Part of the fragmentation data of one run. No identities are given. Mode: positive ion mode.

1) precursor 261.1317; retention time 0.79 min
261.130 (100)
243.137 (14)
182.023 (13)
102.052 (12)
115.086 (10)
196.953 (10)
164.918 (10)
190.962 (8)
244.089 (7)
224.985 (7)
226.103 (6)

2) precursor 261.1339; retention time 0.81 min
261.132 (100)
243.132 (31)
219.009 (19)
215.092 (16)
171.008 (15)
244.131 (15)
108.045 (14)
238.882 (11)
196.009 (11)
204.064 (11)

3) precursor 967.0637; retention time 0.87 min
922.007 (100)
923.017 (18)
228.122 (16)
677.988 (9)
789.993 (8)
901.978 (6)
703.764 (5)
649.977 (5)
155.966 (5)
291.942 (4)
453.951 (4)
760.490 (4)

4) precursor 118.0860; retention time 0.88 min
118.086 (100)
112.553 (4)

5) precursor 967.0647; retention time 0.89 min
922.012 (100)
923.023 (16)
677.978 (12)
790.000 (10)
321.929 (5)
794.472 (5)
247.931 (5)
273.110 (5)
923.664 (4)
754.117 (4)

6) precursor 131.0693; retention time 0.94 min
131.073 (100)
113.060 (85)
75.042 (28)
84.048 (24)

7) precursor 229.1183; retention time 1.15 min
229.121 (100)
183.112 (73)
184.099 (22)
95.089 (18)
145.926 (17)
209.969 (15)
118.094 (14)
142.970 (13)
84.043 (11)
186.961 (11)
201.866 (10)

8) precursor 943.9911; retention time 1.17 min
943.989 (100)
465.172 (30)
841.587 (27)
308.828 (24)
743.500 (24)
644.773 (24)
777.632 (20)
538.444 (4)

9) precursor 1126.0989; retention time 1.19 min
205.100 (100)
922.006 (88)
535.031 (30)
250.071 (20)
227.079 (19)
188.070 (18)
679.997 (17)
208.094 (16)
789.985 (16)
206.092 (12)
962.226 (12)
923.007 (11)
577.917 (10)
207.100 (10)
755.568 (10)
822.966 (10)
1102.860 (6)
924.379 (4)

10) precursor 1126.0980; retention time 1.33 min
205.097 (100)
188.073 (67)
922.004 (65)
146.062 (42)
923.009 (24)
206.097 (20)
983.974 (13)
574.454 (12)
925.948 (11)
713.204 (9)
962.091 (8)
838.962 (7)

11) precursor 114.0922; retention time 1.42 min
114.091 (100)
113.965 (43)
113.066 (15)

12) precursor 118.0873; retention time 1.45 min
118.087 (100)

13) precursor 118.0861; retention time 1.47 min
118.086 (100)
94.916 (5)

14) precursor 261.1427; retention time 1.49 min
261.139 (100)
132.101 (73)
245.100 (43)
135.119 (37)
215.153 (28)
244.118 (26)
198.115 (22)

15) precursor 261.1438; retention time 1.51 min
132.098 (100)
97.104 (57)
170.118 (47)
86.069 (44)
170.061 (39)
245.100 (34)
218.148 (33)
86.097 (21)
133.105 (21)
186.908 (20)
259.242 (16)
159.097 (13)

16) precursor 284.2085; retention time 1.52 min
239.148 (100)
247.105 (37)
227.199 (34)
85.067 (32)
239.096 (32)
249.191 (30)
269.137 (27)
284.205 (22)
199.942 (8)

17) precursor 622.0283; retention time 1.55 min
622.027 (100)
540.011 (11)
291.945 (7)
232.918 (5)
285.949 (5)
186.962 (5)
391.973 (4)
226.908 (4)
311.940 (4)
269.938 (4)
620.229 (4)
413.991 (3)
475.992 (3)
477.972 (3)
396.937 (3)
562.841 (3)
393.971 (3)
223.934 (3)

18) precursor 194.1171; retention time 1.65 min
194.117 (100)
116.074 (15)

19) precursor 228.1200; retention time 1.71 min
210.927 (100)
186.959 (91)
195.049 (90)
145.930 (77)
186.925 (70)
211.105 (62)
195.024 (15)

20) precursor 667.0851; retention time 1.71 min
622.027 (100)
623.029 (20)
540.009 (10)
267.945 (9)
478.989 (9)
393.978 (6)
477.987 (6)
455.981 (5)
287.938 (5)
415.966 (5)
624.021 (5)
367.983 (4)

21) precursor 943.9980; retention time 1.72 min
943.989 (100)
608.274 (23)
783.803 (21)
636.145 (17)
642.882 (17)
657.836 (16)
716.661 (15)
906.882 (14)
935.561 (12)
804.658 (10)
668.871 (9)
771.129 (9)
270.712 (4)
665.365 (4)

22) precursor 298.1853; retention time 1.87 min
253.127 (100)
298.187 (60)
296.137 (20)
237.125 (18)
254.136 (18)
125.105 (14)
275.272 (14)
233.991 (12)
133.085 (12)
257.257 (12)
235.111 (12)
121.087 (11)
243.016 (11)
251.149 (7)
283.175 (5)

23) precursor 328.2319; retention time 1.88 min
283.172 (100)
328.231 (90)
284.177 (49)
310.182 (30)
243.928 (23)
250.919 (19)
293.076 (17)
225.124 (13)
236.915 (13)
252.071 (13)
311.157 (8)
137.911 (7)

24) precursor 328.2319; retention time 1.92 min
283.177 (100)
328.233 (86)
284.183 (41)
310.186 (30)
133.084 (14)
269.279 (13)
285.163 (13)
163.041 (13)
177.114 (12)
103.044 (11)
303.004 (11)
311.104 (10)
254.952 (9)
283.217 (9)
248.122 (9)

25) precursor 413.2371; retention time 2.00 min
150.129 (100)
151.137 (25)
119.086 (20)
392.966 (13)
145.087 (13)
228.129 (11)
91.056 (9)
394.242 (9)
187.119 (8)
385.733 (8)
155.037 (7)
356.157 (7)
280.108 (6)
271.160 (5)
355.056 (4)

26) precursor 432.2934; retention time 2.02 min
150.127 (100)
228.119 (13)
151.133 (13)
152.138 (12)
91.052 (11)
416.235 (10)
239.120 (10)
119.092 (9)
291.101 (8)
430.221 (7)
415.709 (6)
303.143 (4)

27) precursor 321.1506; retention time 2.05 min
303.142 (100)
321.153 (81)
101.058 (13)
247.143 (9)
150.132 (9)
305.143 (7)
160.092 (7)
319.130 (5)

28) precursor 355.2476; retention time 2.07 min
310.182 (100)
336.202 (80)
150.128 (61)
292.183 (39)
311.189 (39)
310.210 (37)
293.060 (33)
160.093 (33)
256.932 (28)
220.160 (28)
204.116 (27)
282.182 (27)
323.176 (25)
216.128 (24)
353.301 (24)
116.072 (23)
262.835 (22)
257.172 (22)

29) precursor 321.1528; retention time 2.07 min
303.140 (100)
321.153 (56)
319.135 (45)
304.144 (23)
140.025 (18)
111.079 (14)
269.872 (12)
165.095 (12)
151.105 (11)
230.007 (11)
206.136 (10)
150.124 (9)
257.156 (7)

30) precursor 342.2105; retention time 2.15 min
342.208 (100)
297.158 (39)
298.157 (27)
167.140 (19)
298.131 (19)
180.075 (18)
295.170 (16)
279.094 (15)
133.086 (14)
104.044 (14)
251.157 (12)
165.114 (12)
102.052 (11)
176.971 (10)
298.198 (8)
340.199 (8)
325.314 (7)
116.065 (6)

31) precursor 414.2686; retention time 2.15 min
414.270 (100)
281.103 (70)
220.151 (39)
228.126 (36)
162.038 (35)
398.209 (31)
368.199 (23)
264.183 (21)
314.891 (18)
355.072 (18)
328.990 (15)
226.130 (15)
114.091 (14)
282.085 (14)
209.082 (12)
120.080 (10)
353.248 (10)
374.173 (10)

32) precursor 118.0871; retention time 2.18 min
118.085 (100)
91.060 (16)

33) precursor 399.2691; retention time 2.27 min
354.211 (100)
204.121 (22)
326.212 (17)
116.074 (16)
377.712 (15)
102.046 (11)
316.160 (9)
380.221 (9)
154.063 (8)
190.108 (8)
156.843 (8)
196.093 (8)
129.053 (7)
319.123 (7)
380.156 (7)
383.235 (7)
336.195 (7)
160.100 (7)

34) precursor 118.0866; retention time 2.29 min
118.085 (100)
91.054 (30)

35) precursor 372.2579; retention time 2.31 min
372.260 (100)
327.201 (85)
354.210 (15)
328.205 (11)
134.090 (7)
221.135 (5)
239.145 (4)
177.113 (4)

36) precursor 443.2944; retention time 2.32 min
398.233 (100)
204.123 (31)
248.148 (30)
440.241 (17)
160.063 (14)
399.249 (14)
413.163 (13)
184.068 (12)
308.224 (12)
336.210 (12)
380.224 (11)
399.206 (9)
441.246 (9)
116.068 (8)
292.180 (8)
282.110 (8)
150.124 (7)
243.131 (7)

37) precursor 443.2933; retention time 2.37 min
398.243 (100)
160.097 (28)
292.182 (21)
336.202 (19)
228.118 (19)
248.150 (14)
204.121 (14)
116.074 (12)
371.205 (11)
205.123 (10)
380.221 (10)
381.252 (10)
147.075 (9)
208.099 (9)
264.180 (9)
345.191 (9)
220.152 (9)
277.125 (9)

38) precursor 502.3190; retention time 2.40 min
502.319 (100)
151.105 (18)
308.203 (18)
468.267 (16)
495.725 (15)
228.126 (15)
315.084 (14)
260.108 (14)
314.200 (13)
133.087 (12)
360.191 (12)
217.106 (12)
269.106 (12)
175.116 (11)
220.155 (11)
378.996 (10)
420.175 (9)
205.120 (9)

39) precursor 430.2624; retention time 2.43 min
430.264 (100)
385.220 (23)
412.257 (22)
384.219 (19)
412.211 (19)
415.213 (17)
428.257 (17)
228.122 (14)
218.143 (14)
413.248 (12)
394.241 (12)
89.060 (11)
157.084 (11)
186.110 (10)
133.096 (10)
391.188 (10)
117.069 (10)
351.217 (9)

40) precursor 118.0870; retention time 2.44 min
118.088 (100)
91.053 (18)

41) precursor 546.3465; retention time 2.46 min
546.350 (100)
308.206 (21)
119.086 (9)
155.091 (8)
264.184 (8)
451.211 (7)
220.154 (7)
526.999 (6)
527.324 (6)
304.076 (6)
352.243 (6)
439.027 (6)
528.230 (6)
238.987 (5)
114.093 (5)
309.209 (5)
440.290 (5)
282.186 (5)

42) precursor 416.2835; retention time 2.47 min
416.286 (100)
371.226 (46)
372.230 (10)
133.086 (7)
398.238 (7)
177.112 (5)
221.140 (2)

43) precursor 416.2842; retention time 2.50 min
416.285 (100)
371.227 (44)
398.239 (18)
399.242 (4)
372.236 (4)
177.113 (4)
133.087 (4)
399.182 (3)

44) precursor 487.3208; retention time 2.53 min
442.267 (100)
443.271 (37)
292.176 (36)
248.150 (26)
204.122 (17)
414.265 (12)
336.202 (11)
293.180 (10)
249.159 (8)
380.228 (7)
160.096 (7)
472.275 (6)
424.248 (5)
444.268 (5)

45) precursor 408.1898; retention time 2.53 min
408.195 (100)
349.182 (96)
341.146 (19)
217.105 (18)
225.986 (15)
293.091 (15)
233.110 (12)
388.132 (12)
139.044 (12)
294.151 (11)
329.146 (11)
351.202 (9)

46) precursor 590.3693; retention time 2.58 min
353.241 (100)
220.159 (80)
264.179 (56)
289.192 (52)
554.249 (51)
264.169 (50)
443.859 (49)
482.998 (49)
533.121 (49)
366.224 (47)
481.094 (47)
284.123 (46)
183.109 (42)
440.299 (42)
555.147 (40)
114.056 (39)
268.897 (39)
308.207 (39)

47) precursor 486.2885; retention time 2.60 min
486.291 (100)
248.151 (42)
292.177 (41)
336.206 (30)
264.178 (26)
204.124 (24)
442.268 (17)
380.234 (15)
293.177 (11)
160.092 (9)
250.161 (9)
162.099 (9)
133.078 (8)
424.903 (8)
440.262 (7)
308.216 (7)
311.141 (7)
337.204 (7)

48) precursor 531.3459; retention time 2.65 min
486.288 (100)
292.176 (65)
248.145 (31)
487.299 (28)
336.202 (26)
516.295 (23)
458.291 (15)
160.101 (15)
190.113 (14)
488.307 (14)
204.124 (12)
517.312 (11)
380.225 (10)
337.205 (10)
377.195 (9)
234.137 (8)
128.075 (8)
424.274 (8)

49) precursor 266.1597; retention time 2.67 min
231.124 (100)
155.109 (31)
123.109 (30)
232.121 (28)
233.104 (28)
157.091 (26)
213.106 (17)
210.753 (6)

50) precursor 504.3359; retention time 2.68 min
504.338 (100)
459.281 (18)
133.087 (8)
460.282 (7)
486.292 (4)
221.138 (3)
89.063 (2)
177.108 (2)
460.322 (2)
350.226 (1)
174.111 (1)
461.284 (1)
487.292 (1)
307.201 (1)
416.262 (1)
186.122 (1)
483.297 (1)
383.092 (1)

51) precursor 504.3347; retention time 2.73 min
504.337 (100)
486.285 (13)
459.281 (10)
378.221 (6)
487.292 (6)
178.120 (5)
177.111 (4)
242.073 (4)
370.036 (4)
461.285 (4)
415.251 (4)
261.146 (4)
279.174 (3)
235.108 (3)
279.141 (3)
502.319 (3)
341.234 (3)
326.191 (3)

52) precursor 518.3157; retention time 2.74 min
518.315 (100)
473.265 (14)
177.117 (8)
474.260 (8)
103.037 (8)
235.118 (8)
500.312 (7)
133.085 (6)
516.237 (4)
89.064 (4)
500.275 (4)
474.292 (4)
239.085 (4)
164.916 (3)
498.300 (3)
507.286 (3)
295.148 (3)
219.060 (3)

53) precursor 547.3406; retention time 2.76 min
306.190 (100)
503.298 (93)
530.321 (89)
500.300 (86)
544.341 (83)
292.172 (79)
262.163 (56)
320.695 (53)
531.329 (53)
218.135 (52)
538.517 (50)
248.154 (49)
140.077 (48)
232.132 (44)
263.155 (44)
530.255 (42)
526.317 (41)
336.202 (40)

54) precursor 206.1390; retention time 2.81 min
206.141 (100)
188.125 (31)
157.026 (21)
170.119 (13)
98.986 (10)
102.051 (9)

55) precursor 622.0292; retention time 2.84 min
622.032 (100)
574.342 (19)
336.195 (8)
604.351 (8)
336.221 (6)
351.970 (6)
380.224 (6)
186.962 (5)
619.422 (5)
207.982 (5)
381.232 (5)
603.276 (4)
248.911 (4)
410.240 (4)
274.162 (4)
452.098 (4)
540.003 (4)
232.136 (4)

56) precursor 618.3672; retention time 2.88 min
618.368 (100)
336.202 (32)
248.151 (20)
380.221 (18)
292.172 (17)
424.255 (14)
337.204 (6)
293.178 (6)
204.125 (6)
590.373 (5)
283.111 (5)
512.310 (5)
229.129 (4)
265.181 (4)
483.560 (4)
600.300 (4)
133.090 (4)
259.094 (4)

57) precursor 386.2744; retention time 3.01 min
369.247 (100)
386.270 (47)
336.198 (37)
370.246 (30)
204.126 (27)
248.158 (21)
371.258 (21)
219.047 (20)
223.162 (19)
384.241 (18)
380.231 (17)
230.999 (16)
311.676 (16)
307.208 (16)
349.219 (16)
257.114 (15)
384.172 (14)
103.076 (14)

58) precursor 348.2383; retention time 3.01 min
133.084 (100)
338.710 (100)
89.059 (90)
262.177 (83)
329.158 (67)
177.117 (66)
331.147 (55)
156.106 (50)
157.132 (49)
177.171 (49)
220.156 (44)
169.113 (42)
319.100 (42)
221.132 (42)
162.129 (34)
229.155 (33)
297.130 (29)
131.068 (28)

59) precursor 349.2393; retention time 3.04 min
95.089 (100)
296.679 (59)
311.217 (57)
289.202 (45)
333.142 (45)
130.063 (44)
99.043 (42)
241.132 (40)
347.233 (40)
265.181 (36)
291.163 (35)
331.194 (34)
285.183 (32)
315.200 (31)
156.102 (29)
200.096 (29)
252.108 (29)
87.048 (28)

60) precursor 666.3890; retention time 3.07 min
666.387 (100)
622.030 (84)
133.088 (29)
649.364 (17)
294.181 (13)
269.939 (12)
253.157 (12)
161.097 (12)
580.254 (11)
513.795 (11)
530.924 (11)
147.066 (10)
305.186 (10)
235.106 (10)
129.105 (10)
540.487 (10)
619.374 (10)
89.055 (9)

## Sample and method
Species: Homo sapiens
Mass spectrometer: maXis
Study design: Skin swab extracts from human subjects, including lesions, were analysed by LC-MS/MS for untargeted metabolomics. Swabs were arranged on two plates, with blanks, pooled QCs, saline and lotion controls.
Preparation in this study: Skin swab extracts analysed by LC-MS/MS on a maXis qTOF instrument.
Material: skin swab extract
Project: skin swabs
